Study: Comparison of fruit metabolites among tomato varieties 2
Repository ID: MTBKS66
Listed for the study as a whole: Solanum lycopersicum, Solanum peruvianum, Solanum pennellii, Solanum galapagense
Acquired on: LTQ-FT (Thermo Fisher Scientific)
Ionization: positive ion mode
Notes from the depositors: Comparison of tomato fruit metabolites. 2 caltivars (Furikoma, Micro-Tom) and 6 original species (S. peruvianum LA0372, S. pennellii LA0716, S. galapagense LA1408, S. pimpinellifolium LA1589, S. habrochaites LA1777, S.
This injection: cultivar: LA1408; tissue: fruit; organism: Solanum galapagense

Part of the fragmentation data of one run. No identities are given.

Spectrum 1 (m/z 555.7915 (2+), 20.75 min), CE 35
	289.222 = 12
	377.565 = 16
	379.250 = 19
	394.464 = 45
	407.135 = 31
	409.034 = 25
	457.007 = 20
	474.212 = 18
	501.337 = 29
	506.079 = 20
	524.117 = 26
	536.002 = 55
	537.042 = 36
	538.187 = 74
	540.685 = 36
	566.512 = 11
	636.369 = 100
	637.625 = 12

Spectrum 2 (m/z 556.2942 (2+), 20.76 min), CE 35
	195.141 = 15
	197.195 = 46
	331.015 = 34
	379.498 = 20
	394.385 = 46
	396.895 = 22
	409.292 = 16
	425.271 = 69
	429.037 = 16
	475.325 = 13
	516.353 = 27
	520.268 = 34
	524.920 = 27
	538.114 = 56
	539.284 = 57
	544.113 = 15
	636.447 = 100
	637.508 = 42

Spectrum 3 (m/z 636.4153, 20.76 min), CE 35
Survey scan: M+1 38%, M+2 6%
	547.257 = 10
	576.384 = 100
	618.326 = 4

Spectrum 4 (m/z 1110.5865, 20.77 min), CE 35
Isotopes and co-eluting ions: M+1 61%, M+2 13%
	1003.329 = 3
	1032.358 = 24
	1048.500 = 6
	1050.354 = 100
	1052.233 = 5
	1092.490 = 97

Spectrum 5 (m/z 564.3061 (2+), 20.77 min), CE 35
	201.956 = 16
	221.365 = 11
	255.094 = 11
	316.231 = 11
	388.459 = 13
	402.331 = 58
	443.918 = 15
	461.208 = 12
	466.644 = 11
	476.420 = 11
	502.134 = 11
	515.181 = 15
	519.749 = 12
	534.939 = 100
	546.418 = 24
	547.128 = 30
	549.263 = 32
	552.319 = 11

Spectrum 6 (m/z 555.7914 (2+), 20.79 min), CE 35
	229.250 = 24
	248.091 = 13
	328.304 = 12
	343.408 = 18
	381.430 = 12
	383.094 = 13
	394.323 = 24
	402.473 = 24
	425.395 = 30
	465.169 = 13
	474.368 = 39
	511.803 = 18
	519.357 = 37
	520.146 = 14
	531.412 = 17
	537.159 = 69
	538.207 = 100
	636.476 = 49

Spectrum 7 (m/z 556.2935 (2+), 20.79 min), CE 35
	197.145 = 29
	227.058 = 23
	295.095 = 20
	394.216 = 45
	425.185 = 94
	432.126 = 23
	435.215 = 22
	448.525 = 21
	465.219 = 21
	474.389 = 25
	504.533 = 54
	520.242 = 24
	538.319 = 100
	539.182 = 39
	543.390 = 28
	636.538 = 53
	637.296 = 34
	760.783 = 25

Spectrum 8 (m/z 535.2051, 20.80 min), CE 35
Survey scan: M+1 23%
	397.164 = 15
	415.036 = 4
	421.212 = 7
	450.956 = 6
	463.124 = 11
	481.130 = 14
	499.157 = 100
	517.031 = 74

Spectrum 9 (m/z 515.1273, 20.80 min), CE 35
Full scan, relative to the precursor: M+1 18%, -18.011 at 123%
	332.236 = 16
	377.360 = 13
	384.283 = 25
	385.165 = 14
	393.296 = 12
	405.449 = 14
	412.719 = 43
	421.915 = 13
	442.396 = 18
	450.220 = 30
	470.408 = 22
	471.544 = 32
	478.301 = 12
	481.877 = 13
	486.941 = 22
	497.042 = 100
	505.896 = 14
	506.997 = 19

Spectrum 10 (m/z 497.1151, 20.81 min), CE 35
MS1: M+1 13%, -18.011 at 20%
	231.092 = 3
	337.203 = 4
	339.010 = 5
	356.827 = 5
	442.910 = 13
	461.098 = 56
	478.856 = 100
	483.996 = 5

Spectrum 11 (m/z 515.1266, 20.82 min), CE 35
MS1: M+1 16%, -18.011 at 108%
	191.123 = 10
	222.028 = 13
	248.963 = 15
	353.359 = 15
	367.227 = 14
	385.155 = 13
	386.168 = 34
	390.365 = 49
	416.888 = 25
	441.839 = 24
	450.145 = 51
	458.561 = 14
	472.019 = 20
	485.418 = 27
	496.188 = 18
	497.143 = 69
	498.135 = 39
	505.579 = 100

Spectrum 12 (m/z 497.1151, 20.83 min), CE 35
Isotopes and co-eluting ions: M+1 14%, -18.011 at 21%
	213.115 = 6
	231.072 = 5
	339.114 = 9
	356.940 = 6
	443.080 = 11
	451.310 = 4
	453.103 = 4
	461.088 = 55
	478.943 = 100

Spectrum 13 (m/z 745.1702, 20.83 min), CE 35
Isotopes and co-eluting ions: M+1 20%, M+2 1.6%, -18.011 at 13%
	338.941 = 25
	360.330 = 99
	424.967 = 39
	435.117 = 45
	442.983 = 59
	461.028 = 26
	496.964 = 89
	515.359 = 20
	535.058 = 32
	546.815 = 29
	609.481 = 62
	675.786 = 39
	690.856 = 90
	708.053 = 38
	708.887 = 100
	712.366 = 76
	725.421 = 45
	727.021 = 52

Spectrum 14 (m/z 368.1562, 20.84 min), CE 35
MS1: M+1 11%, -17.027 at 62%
	105.040 = 8
	127.038 = 26
	145.104 = 8
	212.816 = 12
	230.255 = 11
	230.937 = 70
	248.256 = 71
	248.965 = 100
	266.089 = 67
	314.663 = 35
	332.027 = 3
	332.946 = 17
	350.261 = 13

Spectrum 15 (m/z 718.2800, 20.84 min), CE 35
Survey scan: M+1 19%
	325.294 = 59
	339.415 = 27
	355.945 = 14
	394.227 = 24
	400.333 = 35
	416.481 = 14
	421.216 = 14
	438.356 = 20
	502.814 = 13
	505.487 = 34
	543.044 = 99
	556.377 = 15
	585.344 = 46
	652.556 = 39
	664.029 = 29
	674.147 = 15
	700.243 = 100
	702.673 = 19

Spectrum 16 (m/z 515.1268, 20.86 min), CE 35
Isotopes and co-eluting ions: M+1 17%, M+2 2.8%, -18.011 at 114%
	235.147 = 14
	240.036 = 13
	274.829 = 24
	295.262 = 10
	367.341 = 18
	380.175 = 16
	381.077 = 11
	386.132 = 13
	390.287 = 16
	398.379 = 41
	428.953 = 48
	441.700 = 76
	450.505 = 100
	460.653 = 19
	477.831 = 12
	487.148 = 33
	496.367 = 25
	497.208 = 28

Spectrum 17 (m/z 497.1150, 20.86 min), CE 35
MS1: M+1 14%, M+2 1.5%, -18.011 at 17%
	231.158 = 6
	356.998 = 10
	392.767 = 3
	394.681 = 6
	443.082 = 8
	460.468 = 15
	461.113 = 60
	466.812 = 4
	469.190 = 3
	478.841 = 100

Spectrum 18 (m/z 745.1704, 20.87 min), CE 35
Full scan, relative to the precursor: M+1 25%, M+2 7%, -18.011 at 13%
	360.063 = 17
	376.840 = 9
	405.344 = 11
	412.745 = 8
	479.256 = 36
	482.380 = 10
	497.669 = 36
	546.237 = 9
	586.833 = 9
	594.102 = 9
	597.315 = 15
	643.668 = 27
	672.968 = 10
	690.862 = 33
	708.905 = 100
	710.655 = 35
	712.385 = 17
	726.700 = 81

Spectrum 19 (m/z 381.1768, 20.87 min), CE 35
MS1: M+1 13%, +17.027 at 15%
	312.067 = 41
	313.078 = 100

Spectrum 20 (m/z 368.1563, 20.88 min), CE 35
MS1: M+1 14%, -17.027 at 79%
	104.942 = 5
	127.038 = 23
	145.164 = 6
	211.838 = 3
	212.855 = 6
	231.013 = 69
	248.174 = 57
	248.939 = 100
	266.123 = 47
	332.967 = 14
	350.263 = 15

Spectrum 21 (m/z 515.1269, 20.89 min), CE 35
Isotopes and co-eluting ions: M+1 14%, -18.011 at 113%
	223.081 = 19
	228.867 = 17
	240.813 = 29
	249.002 = 9
	311.292 = 8
	335.208 = 8
	367.202 = 31
	369.336 = 17
	428.735 = 28
	441.122 = 10
	457.376 = 32
	461.999 = 26
	471.132 = 12
	484.999 = 41
	486.287 = 27
	495.038 = 17
	497.318 = 100
	505.247 = 29

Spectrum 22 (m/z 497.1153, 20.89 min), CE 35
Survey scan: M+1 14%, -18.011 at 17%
	198.127 = 4
	213.256 = 4
	231.246 = 3
	235.105 = 5
	248.978 = 6
	272.935 = 6
	317.164 = 4
	357.169 = 3
	424.803 = 4
	443.225 = 6
	453.340 = 9
	460.063 = 3
	461.097 = 47
	467.184 = 3
	469.182 = 7
	478.887 = 100
	481.461 = 3

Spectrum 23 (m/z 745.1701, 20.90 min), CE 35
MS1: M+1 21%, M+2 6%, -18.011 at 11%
	332.211 = 18
	411.933 = 15
	443.299 = 22
	461.043 = 18
	479.057 = 30
	497.102 = 22
	582.294 = 43
	598.262 = 16
	634.214 = 19
	643.072 = 15
	677.635 = 15
	679.744 = 15
	691.180 = 19
	699.835 = 18
	701.347 = 18
	709.067 = 83
	715.230 = 43
	726.874 = 100

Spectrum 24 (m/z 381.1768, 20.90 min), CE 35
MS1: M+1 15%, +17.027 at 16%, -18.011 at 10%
	311.974 = 31
	313.030 = 100
	363.076 = 4

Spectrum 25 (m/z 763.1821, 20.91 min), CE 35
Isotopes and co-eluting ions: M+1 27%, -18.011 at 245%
	312.236 = 16
	314.948 = 14
	438.466 = 6
	488.083 = 15
	501.103 = 8
	553.647 = 71
	561.503 = 26
	588.041 = 70
	600.479 = 16
	601.230 = 53
	623.647 = 11
	661.728 = 27
	676.720 = 100
	702.733 = 30
	731.333 = 12
	745.134 = 36

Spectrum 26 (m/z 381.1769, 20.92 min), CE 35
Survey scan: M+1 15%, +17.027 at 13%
	311.988 = 29
	312.974 = 100
	362.884 = 9

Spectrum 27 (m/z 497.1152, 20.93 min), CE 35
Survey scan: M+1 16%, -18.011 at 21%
	195.189 = 11
	213.106 = 21
	231.193 = 14
	249.307 = 9
	273.143 = 11
	285.157 = 7
	381.084 = 6
	422.349 = 7
	424.727 = 6
	437.195 = 6
	443.179 = 9
	453.316 = 8
	461.010 = 48
	469.345 = 38
	472.675 = 13
	478.992 = 100
	488.735 = 21
	489.371 = 16

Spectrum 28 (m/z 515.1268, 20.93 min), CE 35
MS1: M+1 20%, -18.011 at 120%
	266.148 = 25
	307.265 = 16
	333.398 = 38
	335.335 = 19
	336.857 = 15
	367.301 = 14
	373.330 = 43
	379.365 = 30
	383.204 = 20
	386.243 = 100
	419.379 = 46
	454.349 = 19
	455.338 = 54
	461.207 = 26
	472.208 = 38
	496.425 = 68
	497.486 = 17
	508.388 = 22

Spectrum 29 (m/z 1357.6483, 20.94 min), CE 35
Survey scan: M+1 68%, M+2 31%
	1195.860 = 100

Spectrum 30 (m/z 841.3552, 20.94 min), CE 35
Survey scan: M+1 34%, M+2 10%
	401.176 = 3
	464.238 = 5
	490.223 = 3
	522.124 = 6
	603.180 = 4
	626.207 = 22
	629.278 = 7
	643.248 = 4
	647.242 = 47
	652.169 = 32
	670.122 = 8
	679.249 = 33
	684.084 = 35
	791.183 = 13
	809.198 = 100
	823.229 = 5

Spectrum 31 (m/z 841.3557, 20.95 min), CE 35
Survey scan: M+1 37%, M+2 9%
	464.175 = 6
	490.102 = 6
	522.149 = 5
	603.192 = 6
	626.231 = 21
	629.181 = 7
	643.218 = 3
	647.211 = 47
	652.203 = 32
	669.978 = 8
	679.130 = 26
	684.164 = 33
	791.170 = 12
	805.247 = 3
	809.185 = 100

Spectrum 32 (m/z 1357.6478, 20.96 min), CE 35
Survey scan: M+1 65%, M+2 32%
	1195.884 = 100

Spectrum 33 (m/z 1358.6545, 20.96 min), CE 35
	1298.099 = 100

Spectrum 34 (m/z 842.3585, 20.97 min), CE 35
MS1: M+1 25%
	523.172 = 5
	604.279 = 4
	626.258 = 5
	627.341 = 14
	630.331 = 5
	644.188 = 4
	647.238 = 10
	648.204 = 40
	652.335 = 11
	653.183 = 22
	671.129 = 6
	679.227 = 5
	680.183 = 25
	684.276 = 8
	685.200 = 27
	754.480 = 14
	792.243 = 11
	810.160 = 100

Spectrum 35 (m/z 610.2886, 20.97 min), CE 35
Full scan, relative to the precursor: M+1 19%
	195.066 = 15
	196.014 = 6
	236.176 = 7
	365.244 = 7
	366.307 = 11
	368.325 = 6
	369.243 = 8
	397.209 = 42
	398.259 = 100
	435.140 = 3
	436.167 = 7
	437.245 = 11
	448.171 = 47
	449.177 = 98
	577.507 = 5
	578.266 = 32
	592.410 = 36
	593.484 = 4

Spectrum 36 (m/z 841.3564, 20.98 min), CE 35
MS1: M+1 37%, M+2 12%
	464.212 = 4
	490.181 = 5
	522.227 = 7
	603.195 = 4
	626.212 = 20
	629.199 = 5
	643.110 = 4
	647.320 = 50
	652.192 = 29
	670.118 = 9
	679.125 = 32
	684.246 = 32
	791.197 = 12
	805.276 = 3
	809.209 = 100
	823.273 = 4

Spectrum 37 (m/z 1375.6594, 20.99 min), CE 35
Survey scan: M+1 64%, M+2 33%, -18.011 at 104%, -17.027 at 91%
	859.685 = 100

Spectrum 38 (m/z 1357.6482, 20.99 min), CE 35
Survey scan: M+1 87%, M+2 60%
	688.258 = 100

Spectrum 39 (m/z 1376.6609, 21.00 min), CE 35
	917.029 = 100

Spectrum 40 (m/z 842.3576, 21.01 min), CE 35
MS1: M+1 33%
	523.295 = 8
	626.358 = 6
	627.237 = 16
	630.198 = 6
	644.141 = 7
	647.318 = 12
	648.324 = 39
	652.291 = 9
	653.227 = 26
	671.062 = 6
	679.175 = 6
	680.131 = 40
	684.172 = 10
	685.173 = 33
	754.446 = 23
	792.210 = 16
	809.499 = 12
	810.185 = 100

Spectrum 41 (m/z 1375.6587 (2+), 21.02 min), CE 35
	1339.598 = 90
	1357.106 = 100

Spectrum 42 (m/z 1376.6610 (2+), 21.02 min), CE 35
	842.304 = 100

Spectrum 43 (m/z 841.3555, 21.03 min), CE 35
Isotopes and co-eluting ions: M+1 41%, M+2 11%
	315.213 = 4
	464.325 = 11
	490.109 = 9
	522.219 = 16
	611.292 = 6
	626.181 = 24
	629.205 = 8
	643.084 = 7
	647.196 = 64
	652.259 = 44
	670.091 = 8
	679.171 = 72
	684.175 = 52
	773.266 = 5
	791.244 = 15
	805.253 = 5
	809.197 = 100
	823.186 = 5

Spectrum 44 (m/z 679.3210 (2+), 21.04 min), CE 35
	401.250 = 3
	464.339 = 17
	490.178 = 14
	507.942 = 9
	522.217 = 30
	603.286 = 5
	611.190 = 4
	629.191 = 14
	643.111 = 8
	647.176 = 100
	661.385 = 4

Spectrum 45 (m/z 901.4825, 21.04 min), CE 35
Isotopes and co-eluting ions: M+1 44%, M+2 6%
	343.171 = 4
	397.310 = 19
	415.397 = 50
	559.368 = 12
	577.402 = 100
	619.245 = 3
	739.317 = 30
	882.571 = 3
	883.511 = 13

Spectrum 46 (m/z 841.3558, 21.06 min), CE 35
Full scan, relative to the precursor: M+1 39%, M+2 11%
	464.260 = 8
	490.216 = 8
	508.138 = 6
	522.236 = 14
	611.177 = 6
	626.205 = 24
	629.208 = 11
	643.241 = 7
	647.208 = 66
	652.168 = 46
	670.160 = 6
	679.124 = 81
	684.177 = 52
	773.139 = 5
	791.212 = 15
	805.127 = 10
	809.228 = 100
	823.278 = 8

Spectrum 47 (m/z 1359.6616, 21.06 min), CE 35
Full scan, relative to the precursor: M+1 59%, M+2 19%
	579.254 = 49
	1197.275 = 100
	1309.482 = 17

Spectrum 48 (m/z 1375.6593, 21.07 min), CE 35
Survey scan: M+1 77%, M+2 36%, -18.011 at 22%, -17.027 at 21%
	597.347 = 16
	1056.211 = 100

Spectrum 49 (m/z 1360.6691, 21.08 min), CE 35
	1138.499 = 100
	1198.365 = 53
	1300.483 = 74

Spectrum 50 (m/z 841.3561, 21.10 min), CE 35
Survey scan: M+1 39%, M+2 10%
	401.164 = 5
	464.283 = 11
	490.183 = 7
	522.148 = 21
	611.264 = 6
	626.205 = 17
	629.171 = 7
	643.137 = 11
	647.264 = 62
	652.241 = 58
	670.077 = 6
	679.229 = 87
	684.201 = 55
	773.115 = 10
	791.331 = 19
	805.106 = 5
	809.157 = 100
	823.240 = 10

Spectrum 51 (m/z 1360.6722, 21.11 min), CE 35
	741.661 = 34
	742.568 = 100
	1050.729 = 50
	1180.721 = 100
	1300.631 = 68

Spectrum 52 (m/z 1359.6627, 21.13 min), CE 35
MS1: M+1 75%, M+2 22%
	1343.738 = 100

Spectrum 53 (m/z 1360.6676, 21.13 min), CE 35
	558.470 = 24
	811.213 = 23
	1198.445 = 25
	1285.846 = 100
	1342.127 = 27

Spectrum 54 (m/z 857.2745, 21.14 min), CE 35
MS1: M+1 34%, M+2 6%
	303.197 = 94
	345.140 = 6
	465.167 = 6
	549.066 = 100
	695.060 = 6
	710.990 = 73
	821.358 = 4
	839.423 = 3

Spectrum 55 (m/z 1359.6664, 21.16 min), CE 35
	1341.052 = 28
	1341.772 = 100

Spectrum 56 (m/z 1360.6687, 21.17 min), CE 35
	949.252 = 100
	1069.453 = 13
	1120.450 = 24

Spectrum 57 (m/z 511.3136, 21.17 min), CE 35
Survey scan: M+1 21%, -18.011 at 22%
	177.009 = 21
	183.906 = 12
	187.146 = 8
	245.851 = 8
	295.237 = 20
	301.075 = 21
	331.290 = 12
	343.153 = 14
	347.422 = 16
	349.249 = 100
	404.693 = 26
	452.334 = 18
	456.930 = 9
	465.103 = 16
	466.238 = 8
	467.545 = 22
	493.080 = 54
	502.207 = 27

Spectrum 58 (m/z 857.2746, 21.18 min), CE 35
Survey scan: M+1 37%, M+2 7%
	303.150 = 87
	333.359 = 4
	344.997 = 5
	449.187 = 14
	465.100 = 7
	475.303 = 5
	491.016 = 6
	539.315 = 7
	549.034 = 100
	591.020 = 5
	694.908 = 7
	710.984 = 70
	753.214 = 5
	796.513 = 11
	797.169 = 9
	813.184 = 8
	821.064 = 18
	838.926 = 23

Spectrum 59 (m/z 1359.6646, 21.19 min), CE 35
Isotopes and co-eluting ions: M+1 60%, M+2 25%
	1342.391 = 100

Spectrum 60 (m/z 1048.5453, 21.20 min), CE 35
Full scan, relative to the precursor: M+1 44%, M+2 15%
	394.386 = 20
	412.344 = 50
	430.254 = 15
	435.141 = 4
	574.349 = 28
	592.478 = 12
	916.407 = 3
	1029.907 = 30
	1030.645 = 100
